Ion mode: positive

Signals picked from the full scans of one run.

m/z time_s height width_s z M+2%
206.879 48 1.9e3 2 - -
544.723 48 1.5e3 3 - -
292.842 48 1.4e3 3 - -
122.920 48 1.3e3 3 - -
460.761 48 9.6e2 2 - -
208.882 48 6.1e2 3 - -
710.651 48 4.5e2 2 - -
628.691 48 3.4e2 6 - -
878.573 48 3.2e2 2 - -
442.790 48 3.2e2 2 - -
796.611 48 3.0e2 3 - -
712.649 48 3.0e2 2 - -
124.921 48 2.9e2 3 - -
274.870 48 2.4e2 2 - -
1048.487 48 2.4e2 3 - -
291.847 48 1.9e2 2 - -
294.842 48 1.8e2 2 - -
946.552 48 1.6e2 3 - -
694.678 48 1.6e2 2 - -
966.528 48 1.5e2 2 1 -
1216.410 48 1.3e2 3 - -
1300.377 48 1.3e2 3 - -
1302.371 48 1.1e2 2 - -
1136.452 48 1.1e2 4 - -
1134.445 48 1.1e2 3 - -
222.985 49 5.1e2 2 - -
222.026 49 1.7e2 3 - -
240.861 50 1.6e3 4 - -
139.912 50 1.3e3 4 - -
343.810 50 4.8e2 4 - -
242.861 50 4.6e2 4 - -
729.646 50 2.3e2 4 - -
1052.474 50 2.2e2 5 - -
1351.340 50 2.1e2 2 - -
1032.505 50 1.9e2 4 - -
1133.454 50 1.8e2 5 - -
1254.392 50 1.7e2 4 - -
909.567 50 1.7e2 5 - -
590.721 50 1.6e2 5 - -
1010.517 50 1.6e2 5 - -
832.601 50 1.6e2 5 - -
933.551 50 1.5e2 5 - -
1034.508 50 1.4e2 4 - -
1452.289 50 1.4e2 4 - -
630.690 50 1.4e2 6 - -
1236.407 50 1.2e2 4 - -
911.572 50 1.2e2 3 - -
1456.308 50 1.2e2 5 - -
644.666 50 1.8e3 4 - -
543.713 50 1.4e3 4 - -
442.762 50 1.3e3 4 - -
745.618 50 1.3e3 4 - -
646.666 50 1.1e3 4 - -
747.616 50 8.9e2 4 - -
947.520 50 7.9e2 4 - -
848.569 50 7.2e2 5 - -
545.713 50 6.7e2 4 - -
949.523 50 6.0e2 3 - -
444.762 50 4.9e2 4 - -
219.023 50 2.5e2 5 - -
830.598 50 2.2e2 6 - -
104.100 51 8.9e2 11 - -
105.109 51 1.7e2 7 - -
104.354 51 1.7e2 3 - -
120.064 51 1.2e2 11 - -
104.404 51 1.0e2 2 - -
148.058 51 3.9e2 11 - -
455.109 53 1.1e2 4 - -
582.976 54 1.3e2 3 - -
683.931 54 1.3e2 2 - -
381.066 55 3.3e3 6 - -
263.010 55 1.0e3 8 - -
383.072 55 6.4e2 6 - -
482.026 55 3.2e2 4 - -
715.866 55 2.4e2 3 - -
365.101 55 1.7e2 7 - -
264.016 55 1.2e2 6 - -
717.869 55 1.1e2 3 - -
499.948 55 5.5e2 4 - -
614.915 55 3.7e2 3 1 -
543.126 55 3.3e2 7 1 12
516.970 55 2.5e2 4 - -
501.946 55 1.8e2 4 - -
265.013 55 1.5e2 5 - -
513.958 56 2.7e3 5 1 36
988.965 56 2.1e2 6 1 67
497.989 56 1.4e2 3 - -
649.890 56 1.2e2 4 - -
856.080 56 1.1e2 6 1 -
346.042 56 2.9e2 3 - -
783.091 57 2.4e2 5 1 36
308.084 57 9.6e2 6 1 10
277.028 57 5.2e2 6 1 15
118.085 57 1.8e2 3 - -
497.980 58 1.3e2 4 - -
396.046 59 2.0e3 6 1 24
476.004 59 1.3e3 6 1 26
358.092 59 1.0e3 4 1 13
196.042 59 9.5e2 5 1 13
836.086 59 4.5e2 4 1 50
585.103 59 4.5e2 3 1 23
951.005 59 2.3e2 4 1 -
834.089 59 2.2e2 4 1 -
913.054 59 2.1e2 3 - -
966.977 59 2.0e2 4 1 -
745.134 59 1.9e2 6 - -
952.986 59 1.8e2 5 - -
818.114 59 1.8e2 4 - -
833.100 59 1.6e2 3 - -
490.168 59 1.6e2 3 - -
935.023 59 1.5e2 5 - -
664.110 59 1.4e2 5 - -
557.111 59 1.4e2 4 - -
233.998 59 1.2e2 5 - -
505.149 59 1.1e2 3 - -
968.974 59 6.0e2 4 1 79
954.963 59 2.3e2 5 1 79
972.973 59 2.3e2 3 1 -
116.069 59 2.3e2 8 - -
244.089 59 1.9e2 5 - -
146.062 59 1.7e2 5 - -
931.021 59 1.3e2 3 - -
802.138 59 1.3e2 3 1 64
937.014 59 1.1e2 4 1 -
491.973 60 1.3e2 8 - -
493.970 60 3.2e2 7 1 51
230.987 63 1.1e2 12 - -
533.055 63 1.1e2 7 - -
533.060 66 1.1e2 10 - -
324.965 70 5.6e2 5 - -
231.972 70 3.0e2 11 - -
326.964 70 2.8e2 6 - -
396.986 70 2.1e2 9 - -
322.966 70 1.6e2 6 - -
233.967 70 1.5e2 8 - -
277.970 70 1.3e2 5 - -
229.965 71 1.5e2 12 - -
236.951 71 1.8e2 12 - -
366.977 72 1.2e2 6 - -
140.995 74 1.2e2 9 - -
273.979 74 1.0e2 4 - -
177.039 75 2.9e2 5 - -
141.958 75 2.4e2 46 - -
479.956 78 3.6e2 3 - -
118.084 78 3.4e2 4 1 -
718.027 78 1.7e2 2 - -
356.152 78 1.1e2 2 - -
396.990 78 1.1e2 6 - -
704.016 78 1.1e2 4 - -
481.953 79 1.7e2 2 - -
477.954 79 1.3e2 2 - -
348.069 79 1.1e2 3 - -
145.953 81 2.1e2 24 - -
101.965 82 1.4e2 24 - -
143.958 83 4.2e2 41 1 -
186.977 83 1.4e2 27 - -
310.084 87 3.0e2 9 1 -
340.077 87 1.2e2 9 - -
308.078 87 2.3e3 10 - -
309.089 87 6.1e2 9 - -
179.047 87 2.5e2 9 - -
140.995 87 1.4e2 16 - -
184.984 88 2.5e2 28 - -
289.978 88 1.8e2 11 - -
277.029 93 2.3e2 14 - -
686.001 93 1.7e2 9 1 51
178.034 93 1.4e2 11 - -
491.971 94 4.1e2 7 1 -
414.015 94 2.3e2 8 1 -
146.062 94 1.9e2 9 - -
411.006 94 3.7e2 9 1 23
732.040 94 1.8e2 6 1 65
933.017 94 1.3e2 5 1 32
969.974 94 1.3e2 5 - -
292.990 94 1.2e2 7 - -
493.969 95 1.3e3 8 1 58
196.043 95 6.5e2 6 1 13
358.094 95 4.9e2 7 1 14
968.976 95 4.0e2 6 1 83
396.050 95 2.6e2 6 1 -
497.967 95 2.1e2 8 1 -
476.006 95 1.6e2 7 - -
931.021 95 1.6e2 5 - -
639.028 95 1.4e2 6 1 68
972.968 95 1.4e2 5 - -
416.010 95 1.1e2 8 1 25
251.963 96 1.3e2 2 - -
326.965 99 1.7e2 11 1 -
211.963 100 1.8e2 13 - -
252.970 100 1.1e2 13 - -
169.974 100 1.2e2 11 - -
228.965 101 2.5e2 14 1 -
254.987 102 5.9e2 14 - -
213.961 102 5.7e2 14 - -
256.973 102 4.3e2 13 - -
215.957 102 2.9e2 13 1 16
332.132 107 2.1e2 3 1 -
101.022 109 3.1e2 7 1 -
254.982 109 1.4e2 6 - -
218.963 109 1.1e2 4 - -
171.988 110 4.6e2 7 1 42
182.079 110 2.5e2 6 1 -
165.054 110 1.2e2 5 - -
407.994 111 3.0e2 5 1 -
292.977 111 2.8e2 6 - -
294.973 111 1.3e2 6 - -
307.075 111 1.2e2 3 2 -
215.975 111 7.5e2 7 - -
217.969 111 4.4e2 7 - -
289.969 111 2.8e2 6 - -
121.064 116 1.7e2 6 1 -
507.987 117 2.3e2 3 - -
509.987 117 1.6e2 5 - -
509.982 118 1.2e2 4 - -
186.979 118 1.2e2 3 - -
132.098 119 6.2e2 5 - -
140.996 122 1.1e2 6 - -
142.007 130 3.3e2 5 - -
158.961 130 1.8e2 87 - -
186.969 132 1.7e2 22 - -
538.124 135 7.6e2 4 1 14
146.062 139 3.5e2 6 1 6
247.987 140 1.3e2 6 - -
226.067 140 3.2e2 5 1 -
226.070 141 3.0e2 5 1 -
210.075 141 1.5e2 4 1 -
186.001 141 1.3e2 4 - -
193.000 142 1.6e2 3 - -
166.081 149 9.6e2 3 - -
120.078 149 6.4e2 4 1 -
167.089 149 1.8e2 3 - -
197.043 150 3.2e2 4 1 -
385.102 151 5.8e2 7 1 8
520.979 151 5.3e2 8 1 50
146.059 151 3.8e2 8 1 -
223.052 151 3.4e2 8 1 -
517.972 151 2.0e2 8 - -
518.977 151 1.4e2 8 - -
534.957 151 1.1e2 5 - -
433.026 155 1.3e2 4 - -
220.115 158 2.6e2 3 - -
433.120 160 1.1e2 3 - -
186.969 163 1.5e2 15 - -
536.019 167 3.2e2 4 1 63
220.080 167 1.9e2 4 - -
188.108 167 1.9e2 4 - -
238.091 167 1.6e2 4 - -
400.144 167 1.3e2 3 - -
192.141 168 1.8e2 3 1 -
570.099 173 1.4e2 3 - -
288.000 175 1.4e2 4 - -
246.973 175 1.2e2 4 - -
186.968 178 1.4e2 6 - -
113.964 179 1.2e2 93 - -
485.116 180 7.1e2 3 1 22
477.978 183 2.8e2 4 1 62
381.064 185 1.3e2 2 - -
188.067 188 6.8e2 3 1 -
205.095 188 4.6e2 3 1 -
186.967 189 1.3e2 5 - -
278.030 192 3.2e2 3 - -
579.130 192 1.6e2 3 1 60
445.059 192 3.8e2 4 1 49
163.075 192 3.6e2 3 - -
131.048 192 3.2e2 3 1 -
280.025 192 1.8e2 2 - -
186.970 194 1.3e2 3 - -
550.035 199 9.1e2 4 1 59
548.032 199 3.3e2 3 - -
234.096 199 3.0e2 4 1 16
308.027 199 2.6e2 3 - -
470.077 199 1.9e2 3 - -
467.069 199 1.6e2 3 1 -
554.028 199 1.3e2 3 - -
1045.146 199 1.1e2 2 - -
202.121 199 8.9e2 4 1 -
415.162 199 3.5e2 3 - -
416.158 199 2.7e2 2 - -
381.135 199 2.2e2 3 - -
998.098 199 1.9e2 2 - -
1000.094 199 1.4e2 3 1 41
862.220 199 1.4e2 3 - -
252.105 200 1.2e3 3 1 18
504.984 200 8.1e2 5 1 50
130.063 200 6.7e2 5 1 -
207.056 200 6.5e2 4 1 -
369.107 200 3.8e2 4 1 11
502.985 200 1.4e2 4 - -
259.121 200 1.3e2 3 - -
422.021 200 1.2e2 3 1 -
508.979 201 1.1e2 6 - -
186.968 206 1.2e2 6 - -
143.959 207 2.4e2 89 - -
184.985 207 1.7e2 89 - -
757.218 210 5.0e2 3 1 -
145.954 210 1.2e2 73 - -
611.158 210 1.5e2 4 1 -
449.105 210 1.3e2 3 1 -
325.005 216 1.1e2 4 - -
865.188 217 6.4e2 2 1 48
427.117 217 5.3e2 2 1 -
461.055 217 3.6e2 3 1 44
443.092 217 3.1e2 2 - -
458.048 217 2.9e2 3 - -
703.136 217 2.7e2 2 1 -
422.161 217 2.7e2 2 - -
231.027 217 2.6e2 3 2 -
507.061 217 2.5e2 3 1 63
459.054 217 1.7e2 3 - -
155.069 217 1.4e2 2 - -
454.054 217 1.3e2 3 1 23
863.186 217 1.2e2 2 - -
138.979 219 1.2e2 34 - -
741.218 221 9.1e3 3 1 12
595.161 221 3.1e3 3 1 9
433.106 221 1.9e3 3 1 6
797.141 221 6.2e2 3 - -
769.176 221 4.5e2 3 2 -
1537.365 221 4.0e2 2 - -
763.202 221 3.3e2 3 - -
799.142 221 2.8e2 4 1 -
530.057 221 2.5e2 3 1 53
779.181 221 2.5e2 3 1 -
843.150 221 1.8e2 2 1 53
794.135 221 1.6e2 2 - -
795.139 221 1.4e2 3 1 -
1535.351 221 1.2e2 2 - -
1231.243 221 1.2e2 2 - -
648.080 221 1.1e2 4 - -
651.084 221 2.6e2 3 1 50
479.991 224 2.2e2 3 - -
481.985 224 1.1e2 2 - -
207.064 226 1.8e2 3 - -
141.959 226 1.1e2 29 - -
330.027 229 6.7e2 3 1 51
160.075 232 3.5e2 3 1 -
534.995 232 2.6e2 3 - -
399.117 232 2.5e2 4 - -
536.991 232 1.4e2 3 - -
237.068 232 1.2e2 2 - -
427.118 233 2.6e2 3 - -
461.055 233 1.5e2 3 - -
422.161 233 1.4e2 2 - -
507.060 233 1.4e2 3 1 -
458.049 233 1.3e2 3 - -
225.073 233 2.1e2 3 - -
207.063 234 1.3e2 4 1 -
741.223 235 2.6e2 3 1 -
611.159 235 6.6e2 3 1 9
186.969 240 1.3e2 12 - -
480.165 243 1.1e2 4 - -
382.140 245 2.5e2 3 1 -
138.979 246 1.3e2 61 - -
172.095 246 4.2e2 3 - -
140.993 246 1.2e2 41 - -
218.099 247 1.5e2 4 - -
164.019 249 1.8e2 3 - -
235.627 252 4.9e2 3 - -
237.187 252 2.1e2 3 - -
596.166 252 4.0e3 3 1 5
433.106 252 1.5e3 3 1 6
623.115 252 7.2e2 3 2 -
1245.244 252 6.3e2 3 1 68
624.115 252 4.3e2 3 2 -
697.090 252 4.3e2 4 1 48
648.074 252 2.7e2 3 1 17
489.029 252 2.3e2 4 1 51
617.141 252 2.0e2 4 1 -
651.081 252 1.5e2 4 - -
633.119 252 1.3e2 3 1 -
617.150 253 2.2e2 4 1 -
287.053 253 1.5e2 3 1 -
449.104 255 2.7e2 3 - -
625.175 256 2.4e2 3 1 -
443.294 257 1.4e2 3 - -
741.220 258 1.8e2 5 1 -
141.958 261 1.2e2 39 - -
383.140 265 1.1e3 3 1 8
160.042 265 2.0e2 4 - -
365.112 265 1.7e2 4 - -
206.080 265 1.6e2 4 - -
223.107 265 1.1e2 3 - -
160.075 268 2.1e2 3 1 -
186.967 268 1.1e2 4 - -
534.993 268 1.1e2 3 - -
580.169 273 5.1e3 3 1 6
433.096 273 4.9e3 3 - -
434.113 273 1.9e3 3 1 5
530.056 273 8.2e2 5 1 52
1213.255 273 7.6e2 3 1 64
676.113 273 6.9e2 4 1 44
1067.197 273 4.7e2 3 1 56
1792.423 273 4.2e2 3 1 63
601.152 273 3.7e2 3 - -
1179.317 273 3.7e2 2 1 -
617.125 273 3.3e2 3 1 17
681.094 273 3.2e2 4 1 45
287.052 273 3.2e2 3 1 -
717.142 273 2.5e2 4 1 51
674.109 273 2.1e2 4 1 -
